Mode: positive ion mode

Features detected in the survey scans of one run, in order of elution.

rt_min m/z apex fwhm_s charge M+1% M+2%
17.21 504.462 1.8e1 5 - - -
17.22 551.543 4.9e1 5 - - -
17.22 443.341 4.7e1 4 - - -
17.22 657.602 4.5e1 10 - - -
17.22 429.327 3.8e1 9 - - -
17.22 558.502 3.1e1 4 - - -
17.22 479.432 1.9e1 4 - - -
17.22 513.417 1.7e1 7 - - -
17.23 445.326 3.5e1 7 - - -
17.23 355.284 2.0e1 5 - - -
17.23 399.317 4.9e1 6 - - -
17.23 526.543 4.6e1 5 - - -
17.23 510.508 4.5e1 6 - - -
17.23 421.339 4.5e1 10 - - -
17.23 740.697 3.0e1 20 - - -
17.23 391.291 3.0e1 3 - - -
17.23 760.650 2.6e1 4 - - -
17.23 452.408 2.5e1 5 - - -
17.23 735.741 2.4e1 4 - - -
17.23 491.438 2.3e1 17 - - -
17.24 571.498 3.4e1 8 - - -
17.24 584.612 3.2e1 4 - - -
17.24 492.453 2.3e1 5 - - -
17.25 146.985 4.3e1 18 - - -
17.25 102.131 3.7e1 30 - - -
17.25 385.291 3.2e1 7 - - -
17.26 645.603 6.0e1 10 - - -
17.26 560.527 5.3e1 6 - - -
17.26 697.637 3.7e1 3 - - -
17.26 511.502 2.9e1 8 - - -
17.26 112.087 1.4e1 6 - - -
17.27 579.564 6.1e1 10 - - -
17.27 708.724 4.1e1 5 - - -
17.28 563.533 6.0e1 26 - - -
17.28 313.239 3.4e1 8 - - -
17.28 533.483 3.2e1 3 - - -
17.28 226.954 2.5e1 4 - - -
17.28 524.515 5.9e1 7 - - -
17.28 657.610 5.3e1 4 - - -
17.28 476.428 1.3e1 5 - - -
17.29 182.191 6.1e1 7 - - -
17.29 688.659 5.7e1 6 - - -
17.29 567.573 5.3e1 13 - - -
17.29 553.539 4.6e1 4 - - -
17.29 561.522 4.5e1 5 - - -
17.29 557.476 3.1e1 13 - - -
17.29 742.712 3.1e1 5 - - -
17.29 273.171 2.6e1 14 - - -
17.29 686.206 1.8e1 5 - - -
17.29 782.729 1.5e1 5 - - -
17.30 665.662 5.7e1 10 - - -
17.30 704.698 5.6e1 3 - - -
17.30 601.550 4.7e1 4 - - -
17.30 655.602 4.6e1 3 - - -
17.30 546.505 4.4e1 6 - - -
17.30 611.629 4.2e1 6 - - -
17.30 685.643 3.4e1 5 - - -
17.30 719.538 2.6e1 3 - - -
17.31 575.529 5.0e1 4 - - -
17.31 677.672 4.6e1 10 - - -
17.31 573.506 3.8e1 7 - - -
17.31 526.429 3.7e1 12 - - -
17.31 544.488 3.3e1 6 - - -
17.31 506.471 3.0e1 9 - - -
17.31 102.093 3.0e1 12 - - -
17.31 371.290 2.9e1 6 - - -
17.31 569.483 2.5e1 3 - - -
17.31 158.968 2.2e1 8 - - -
17.32 684.636 4.8e1 6 - - -
17.32 570.473 3.6e1 11 - - -
17.33 522.512 5.8e1 5 - - -
17.33 642.601 5.7e1 5 - - -
17.33 577.557 5.4e1 8 - - -
17.33 691.674 4.3e1 4 - - -
17.33 719.695 4.1e1 7 - - -
17.33 542.573 3.7e1 7 - - -
17.33 484.489 3.5e1 2 - - -
17.33 692.513 2.0e1 6 - - -
17.34 601.541 5.4e1 6 - - -
17.34 603.555 5.1e1 4 - - -
17.34 551.532 4.9e1 10 - - -
17.34 443.339 4.8e1 8 - - -
17.34 357.271 4.4e1 10 - - -
17.34 494.475 3.3e1 9 - - -
17.34 419.320 3.1e1 2 - - -
17.34 542.455 2.2e1 8 - - -
17.34 743.518 1.7e1 3 - - -
17.34 574.530 6.1e1 18 - - -
17.34 631.587 5.7e1 5 - - -
17.34 699.635 4.8e1 4 - - -
17.34 523.496 4.5e1 3 - - -
17.34 584.605 3.8e1 6 - - -
17.34 683.634 3.7e1 6 - - -
17.34 532.480 3.7e1 10 - - -
17.34 671.623 3.6e1 3 - - -
17.34 498.513 3.4e1 10 - - -
17.34 313.243 3.1e1 5 - - -
17.34 758.759 3.0e1 3 - - -
17.34 528.420 2.5e1 3 - - -
17.34 479.435 2.0e1 14 - - -
